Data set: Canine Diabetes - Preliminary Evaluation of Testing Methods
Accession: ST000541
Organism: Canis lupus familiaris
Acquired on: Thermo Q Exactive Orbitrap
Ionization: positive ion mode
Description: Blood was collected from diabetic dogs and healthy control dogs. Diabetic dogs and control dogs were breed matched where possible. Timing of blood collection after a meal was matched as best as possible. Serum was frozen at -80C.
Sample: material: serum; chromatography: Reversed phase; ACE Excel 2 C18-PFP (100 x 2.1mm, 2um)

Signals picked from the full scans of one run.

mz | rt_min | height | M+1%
149.082 | 0.06 | 6.4e5 | -
161.082 | 0.06 | 6.1e5 | -
113.045 | 0.06 | 1.2e6 | -
127.072 | 0.06 | 8.7e5 | -
129.040 | 0.06 | 7.1e5 | -
108.068 | 0.06 | 3.3e5 | -
126.077 | 0.06 | 2.7e5 | -
140.057 | 0.06 | 2.6e5 | -
126.066 | 0.06 | 1.8e5 | -
81.045 | 0.06 | 1.3e6 | -
247.166 | 0.06 | 1.1e6 | -
146.980 | 0.06 | 9.6e5 | -
105.042 | 0.06 | 7.9e5 | -
447.382 | 0.06 | 7.5e5 | -
834.598 | 0.06 | 6.9e5 | 54
86.096 | 0.06 | 5.8e5 | -
242.283 | 0.06 | 5.6e5 | -
97.076 | 0.06 | 4.8e5 | -
444.763 | 0.06 | 3.9e5 | -
760.585 | 0.06 | 3.9e5 | -
87.055 | 0.06 | 3.7e5 | -
836.611 | 0.06 | 3.4e5 | -
808.582 | 0.06 | 3.3e5 | -
125.082 | 0.06 | 3.1e5 | -
806.567 | 0.06 | 2.5e5 | -
125.071 | 0.06 | 2.3e5 | -
107.060 | 0.06 | 2.0e5 | -
165.983 | 0.06 | 1.7e5 | -
139.988 | 0.07 | 1.1e6 | -
432.763 | 0.07 | 1.0e6 | 52
282.910 | 0.07 | 9.7e5 | 16
226.011 | 0.07 | 8.6e5 | -
100.014 | 0.07 | 6.2e5 | -
433.767 | 0.07 | 6.0e5 | -
132.035 | 0.07 | 5.8e5 | -
140.995 | 0.07 | 5.0e5 | -
120.015 | 0.07 | 4.5e5 | -
369.351 | 0.07 | 4.1e5 | -
166.097 | 0.07 | 4.0e5 | -
254.915 | 0.07 | 3.7e5 | -
133.530 | 0.07 | 3.6e5 | -
165.113 | 0.07 | 3.3e5 | -
118.028 | 0.07 | 3.1e5 | -
108.518 | 0.07 | 3.0e5 | -
145.954 | 0.07 | 2.9e5 | -
432.265 | 0.07 | 2.8e5 | -
407.755 | 0.07 | 2.8e5 | -
133.032 | 0.07 | 2.8e5 | -
70.991 | 0.07 | 2.5e5 | -
171.149 | 0.07 | 2.3e5 | -
159.982 | 0.07 | 2.2e5 | -
92.006 | 0.07 | 1.9e5 | -
241.883 | 0.07 | 1.8e5 | -
100.011 | 0.07 | 8.4e5 | -
121.051 | 0.07 | 7.6e5 | -
91.008 | 0.07 | 5.8e5 | -
77.500 | 0.07 | 5.7e5 | -
101.509 | 0.07 | 5.5e5 | -
113.518 | 0.07 | 5.4e5 | -
123.049 | 0.07 | 5.3e5 | -
92.503 | 0.07 | 4.9e5 | -
163.991 | 0.07 | 4.3e5 | -
153.993 | 0.07 | 4.2e5 | -
78.999 | 0.07 | 4.1e5 | -
228.007 | 0.07 | 3.7e5 | -
205.017 | 0.07 | 3.5e5 | -
87.004 | 0.07 | 3.5e5 | -
91.006 | 0.07 | 3.4e5 | -
185.983 | 0.07 | 3.1e5 | -
122.964 | 0.07 | 3.0e5 | -
108.081 | 0.07 | 2.9e5 | -
116.107 | 0.07 | 2.8e5 | -
223.988 | 0.07 | 2.6e5 | -
115.964 | 0.07 | 2.3e5 | -
142.991 | 0.07 | 2.0e5 | -
137.998 | 0.07 | 1.8e5 | -
127.087 | 0.07 | 1.8e5 | -
75.055 | 0.07 | 1.7e5 | -
328.914 | 0.07 | 1.4e6 | -
117.028 | 0.07 | 1.3e6 | -
143.039 | 0.07 | 1.3e6 | -
162.998 | 0.07 | 1.3e6 | -
148.474 | 0.07 | 1.2e6 | -
287.888 | 0.07 | 1.0e6 | -
130.533 | 0.07 | 9.4e5 | -
139.963 | 0.07 | 8.9e5 | -
119.025 | 0.07 | 8.7e5 | -
105.520 | 0.07 | 7.8e5 | -
200.995 | 0.07 | 5.9e5 | -
137.987 | 0.07 | 5.1e5 | -
168.987 | 0.07 | 4.7e5 | -
119.523 | 0.07 | 4.6e5 | -
152.995 | 0.07 | 4.6e5 | -
107.517 | 0.07 | 4.5e5 | -
174.999 | 0.07 | 4.4e5 | -
197.000 | 0.07 | 4.2e5 | -
300.920 | 0.07 | 4.1e5 | -
77.001 | 0.07 | 3.8e5 | -
163.491 | 0.07 | 3.7e5 | -
234.956 | 0.07 | 3.7e5 | -
